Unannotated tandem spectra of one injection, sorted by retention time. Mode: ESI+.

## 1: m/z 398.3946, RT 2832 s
113.1359 100
216.2357 36
254.3009 31
311.3767 22
369.6876 34

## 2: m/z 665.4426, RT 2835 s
184.1868 4
347.4152 9
348.3427 4
370.2571 2
409.4475 2
493.7335 3
501.5102 2
541.6793 3
552.6265 5
553.5845 9
567.7274 2
575.9749 2
588.8484 3
589.6370 3
591.6625 3
602.7539 3
605.7647 9
606.8323 4
607.6338 59
608.6254 47
609.6140 100
610.6504 3
619.6950 3
620.7365 8
628.9504 2
630.8454 7
631.9069 2
633.7485 2
646.8115 17
647.7629 24
648.6852 5
653.8974 2

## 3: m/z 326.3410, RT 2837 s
83.0986 39
84.0448 87
109.0903 84
122.1442 100
123.1474 93
137.0770 54
151.1250 52
152.0250 60
164.1541 58
165.0998 39
175.1667 54
197.2013 45
209.0879 51
269.3033 47
296.7185 53
299.0587 37

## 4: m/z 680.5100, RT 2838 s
184.0729 100
185.0766 27
186.0772 14

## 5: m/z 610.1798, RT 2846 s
104.1072 2
149.0446 8
167.0555 2
184.0732 5
221.0839 12
239.0948 7
281.0507 7
285.0096 13
296.3298 3
299.0613 11
344.9756 3
353.3969 3
355.0695 50
400.9840 5
415.0371 5
418.9959 4
440.2064 3
441.2109 4
477.4273 3
495.2660 6
496.2685 49
497.2715 100
535.4704 2
549.4846 3
552.3309 16
553.3341 75
591.6559 4
592.6196 2

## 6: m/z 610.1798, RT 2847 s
281.1458 3
355.2078 54
356.0031 2
371.2478 4
496.4889 3
497.5031 7
498.4712 2
549.7757 3
551.8258 3
552.6054 23
553.5375 100
554.5219 20
577.3276 4
591.7167 7
592.6909 8
593.4473 3

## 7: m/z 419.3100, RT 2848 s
111.1402 3
127.1372 47
149.0860 24
165.1842 3
167.2159 4
177.2237 3
195.1826 5
209.2432 5
221.2325 4
265.3249 3
273.9586 3
275.1952 100
276.0686 2
289.2990 4
293.2333 30
297.3401 3
327.3258 2
363.4010 32
385.2172 4

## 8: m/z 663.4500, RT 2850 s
124.9995 2
184.0729 100
185.0764 11
385.2282 2
401.1857 4
439.2020 9
457.2479 5
479.2302 3
495.2661 40
533.3243 4
535.2758 2
535.3420 3
551.2678 16
551.3375 37
589.3806 29
607.3416 23
607.4139 8
645.4442 14

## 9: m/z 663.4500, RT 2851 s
184.1429 5
457.3670 3
551.5197 12
607.5311 100
608.5403 2
644.7744 2
645.6875 18

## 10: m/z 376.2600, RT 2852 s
123.1144 4
124.1227 7
137.1121 7
138.1172 3
150.1570 3
165.2169 7
189.2219 3
208.2390 4
219.2207 3
267.2350 3
279.7732 4
291.3425 8
292.2428 3
293.2629 28
295.2476 3
313.3396 5
316.3593 5
328.3499 3
331.3410 12
333.7257 4
341.3356 4
344.4114 5
358.4254 100
359.3602 17

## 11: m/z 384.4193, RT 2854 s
113.0552 43
175.1417 24
176.1947 8
294.3667 7
326.3490 9
329.4066 7
339.2909 8
353.6608 5
357.8874 6
367.4342 100
368.2554 12

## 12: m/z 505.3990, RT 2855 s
281.3054 6
377.6725 15
379.9589 6
392.4384 8
393.3958 16
403.8221 5
417.1697 6
417.8116 6
419.7379 6
421.4575 7
431.6536 11
432.6888 6
436.3982 6
437.5293 5
443.2456 7
446.2328 9
447.7202 30
449.4189 100
455.7233 11
459.6703 22
460.6900 10
461.9457 6
463.7116 6
473.7817 13
475.6769 12
477.8305 8
486.6992 35
488.5812 24

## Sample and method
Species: Homo sapiens
Mass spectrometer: LTQ Orbitrap Velos
Preparation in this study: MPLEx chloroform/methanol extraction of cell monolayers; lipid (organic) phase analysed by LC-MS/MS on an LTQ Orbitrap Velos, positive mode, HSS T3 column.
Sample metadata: treatment: icMERS-CoV infection; method: lipidomics LC-MS/MS positive mode, HSS T3 column, LTQ Orbitrap Velos; time: 48 h; material: primary human airway epithelial cells
Project: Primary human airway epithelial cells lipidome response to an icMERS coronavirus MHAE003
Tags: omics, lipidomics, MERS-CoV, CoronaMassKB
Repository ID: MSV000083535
